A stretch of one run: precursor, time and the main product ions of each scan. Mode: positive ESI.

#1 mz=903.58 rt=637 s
(465.24; 109), (477.27; 131), (503.25; 173), (504.26; 102), (521.27; 138), (522.25; 93), (523.25; 104), (537.26; 193), (538.27; 482), (539.28; 138), (547.24; 93), (559.25; 102), (560.25; 107), (565.26; 449), (566.27; 233), (575.26; 89), (591.28; 581), (592.28; 386), (606.26; 182), (607.27; 109), (608.27; 160), (622.25; 95), (624.26; 124), (625.28; 999), (626.28; 195), (629.26; 95), (755.91; 133), (827.09; 91), (837.50; 180), (867.39; 98), (870.59; 122), (885.57; 249), (886.58; 124), (893.60; 89), (900.22; 111), (903.58; 666)

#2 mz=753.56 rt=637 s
(217.10; 33), (224.43; 54), (285.18; 25), (315.19; 24), (317.18; 27), (386.37; 24), (399.25; 30), (454.39; 31), (456.34; 31), (493.21; 28), (495.31; 30), (496.30; 46), (505.44; 31), (518.35; 42), (539.39; 24), (542.23; 27), (552.35; 27), (577.43; 27), (601.48; 55), (608.43; 39), (617.80; 39), (647.40; 34), (656.95; 36), (663.47; 27), (664.49; 27), (685.44; 36), (694.37; 30), (709.40; 48), (710.46; 42), (711.40; 74), (737.67; 27), (742.53; 28), (750.66; 85), (751.42; 28), (751.56; 36), (753.57; 999)

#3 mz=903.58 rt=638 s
(477.29; 135), (491.21; 135), (494.26; 164), (503.25; 332), (504.25; 139), (521.27; 306), (522.26; 116), (531.25; 274), (537.27; 503), (538.27; 596), (539.27; 239), (547.25; 110), (551.74; 110), (565.26; 412), (566.27; 245), (581.28; 235), (583.25; 119), (591.28; 790), (592.28; 367), (606.26; 161), (607.27; 483), (608.26; 261), (624.27; 129), (625.28; 999), (626.28; 683), (627.29; 184), (683.69; 116), (826.56; 113), (837.50; 161), (869.57; 261), (870.58; 129), (885.57; 400), (886.57; 197), (887.56; 193), (901.55; 119), (903.58; 748)

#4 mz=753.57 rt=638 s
(237.07; 25), (327.23; 28), (335.09; 40), (339.00; 36), (341.28; 33), (343.61; 40), (406.34; 44), (413.13; 26), (414.37; 26), (448.28; 36), (455.32; 26), (472.17; 25), (473.30; 36), (481.30; 38), (495.29; 30), (503.34; 48), (526.70; 58), (530.35; 33), (542.25; 43), (548.47; 33), (551.34; 41), (603.08; 33), (608.40; 51), (651.62; 35), (653.35; 26), (709.40; 81), (709.68; 38), (710.41; 36), (711.38; 123), (712.38; 69), (722.31; 35), (749.98; 49), (750.78; 28), (751.46; 64), (751.68; 41), (753.56; 999)

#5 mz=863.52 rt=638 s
(217.11; 75), (271.00; 106), (301.22; 117), (313.21; 70), (329.04; 95), (335.23; 78), (497.31; 73), (525.25; 73), (550.23; 87), (566.33; 87), (582.25; 67), (583.26; 380), (584.26; 123), (585.27; 67), (587.26; 100), (595.51; 92), (600.43; 103), (607.28; 81), (608.43; 81), (626.01; 98), (697.83; 73), (698.59; 106), (706.17; 89), (715.32; 106), (753.57; 223), (754.57; 170), (763.64; 75), (836.61; 98), (844.06; 117), (844.85; 114), (853.06; 70), (859.63; 151), (860.45; 87), (860.80; 112), (861.55; 273), (863.51; 999)

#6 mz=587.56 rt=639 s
(163.14; 22), (163.28; 30), (225.12; 57), (292.96; 30), (294.50; 49), (306.23; 86), (404.27; 27), (413.28; 51), (420.22; 43), (431.58; 24), (444.69; 22), (447.29; 35), (463.39; 73), (471.29; 65), (484.31; 22), (501.41; 51), (525.31; 65), (527.51; 38), (531.38; 35), (532.54; 59), (541.48; 51), (545.40; 62), (548.01; 27), (548.47; 30), (549.37; 49), (553.48; 35), (557.43; 57), (567.56; 27), (569.59; 54), (582.74; 32), (584.07; 35), (584.99; 24), (585.30; 62), (585.42; 103), (585.47; 27), (587.56; 999)

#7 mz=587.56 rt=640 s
(251.03; 64), (301.15; 61), (306.28; 58), (337.11; 67), (348.95; 64), (367.21; 77), (403.84; 25), (419.21; 113), (445.43; 49), (445.94; 25), (457.26; 34), (500.38; 52), (525.94; 52), (539.39; 67), (542.59; 28), (543.05; 21), (543.46; 74), (545.38; 98), (546.43; 40), (547.40; 34), (549.05; 52), (566.57; 43), (569.40; 86), (570.56; 21), (581.65; 28), (584.76; 21), (585.52; 92), (587.20; 40), (587.56; 999)

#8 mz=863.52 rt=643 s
(193.14; 57), (198.97; 82), (240.18; 53), (261.09; 50), (266.19; 53), (270.99; 103), (288.15; 57), (289.01; 61), (305.17; 82), (325.22; 67), (329.04; 50), (424.10; 72), (441.26; 55), (452.36; 55), (489.36; 55), (536.24; 59), (541.86; 101), (565.24; 50), (567.38; 63), (583.27; 175), (584.28; 160), (585.30; 50), (607.27; 74), (608.26; 84), (610.25; 55), (614.09; 53), (663.47; 72), (696.47; 53), (751.76; 76), (761.17; 76), (787.95; 61), (793.52; 63), (860.14; 50), (860.92; 78), (861.58; 103), (863.51; 999)

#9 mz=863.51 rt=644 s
(202.16; 41), (238.08; 39), (258.94; 36), (270.99; 63), (286.13; 51), (290.01; 44), (301.22; 63), (308.19; 44), (325.19; 48), (345.20; 39), (364.27; 39), (376.98; 38), (407.20; 38), (414.19; 38), (463.23; 41), (543.79; 67), (582.28; 41), (583.27; 213), (584.26; 38), (585.29; 58), (607.26; 169), (608.28; 73), (685.61; 56), (719.52; 44), (754.46; 39), (762.76; 51), (776.18; 50), (776.71; 51), (779.59; 41), (782.25; 43), (798.50; 41), (838.88; 51), (843.58; 41), (844.58; 38), (861.55; 92), (863.51; 999)

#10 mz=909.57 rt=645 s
(333.26; 309), (353.15; 247), (394.25; 330), (515.16; 268), (515.26; 247), (537.24; 422), (551.25; 288), (555.23; 391), (556.29; 258), (566.27; 258), (569.24; 402), (576.25; 247), (582.23; 536), (583.25; 278), (613.29; 371), (626.28; 288), (629.27; 721), (631.27; 947), (632.33; 258), (633.24; 330), (643.38; 299), (736.49; 340), (803.48; 433), (810.53; 299), (823.80; 330), (837.50; 556), (838.50; 669), (839.51; 268), (860.42; 268), (875.55; 319), (888.58; 494), (906.38; 309), (906.86; 288), (907.58; 999), (909.58; 700), (909.83; 381)

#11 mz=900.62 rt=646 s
(235.15; 151), (237.13; 156), (306.17; 167), (385.14; 162), (484.22; 140), (494.24; 201), (527.23; 184), (531.25; 145), (532.25; 162), (533.26; 195), (561.23; 179), (565.23; 206), (581.30; 179), (583.25; 201), (583.51; 156), (591.28; 999), (592.27; 564), (607.28; 145), (623.39; 145), (625.28; 463), (636.85; 212), (729.30; 145), (743.81; 212), (793.53; 246), (848.94; 162), (852.02; 184), (856.20; 145), (869.56; 363), (870.59; 184), (885.52; 179), (893.15; 257), (896.80; 218), (897.75; 167), (898.34; 156), (898.77; 312), (900.73; 335)

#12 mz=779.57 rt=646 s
(243.09; 135), (259.24; 174), (283.27; 180), (311.20; 142), (312.12; 122), (314.29; 116), (315.20; 135), (335.18; 122), (337.19; 193), (345.02; 161), (345.22; 155), (429.44; 122), (454.02; 206), (482.41; 122), (497.33; 264), (498.30; 219), (499.33; 122), (500.42; 200), (519.32; 168), (523.34; 342), (535.25; 155), (538.40; 135), (586.44; 174), (602.39; 122), (608.54; 129), (612.92; 135), (631.57; 129), (649.41; 135), (660.64; 129), (739.38; 180), (739.68; 135), (776.61; 135), (777.68; 155), (777.83; 271), (779.57; 999), (779.88; 193)

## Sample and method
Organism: Cyanobacteria
MS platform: microTOF LC
Preparation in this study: Crude extracts and 75% and 100% MeOH fractions after C8 chromatography; analysed by LC-MS on a microTOF LC instrument.
This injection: material: culture extract; method: microTOF LC; setting: freshwater
Study: Freshwater Cyanobacteria Crudes and Fractions University of Hawaii at Manoa
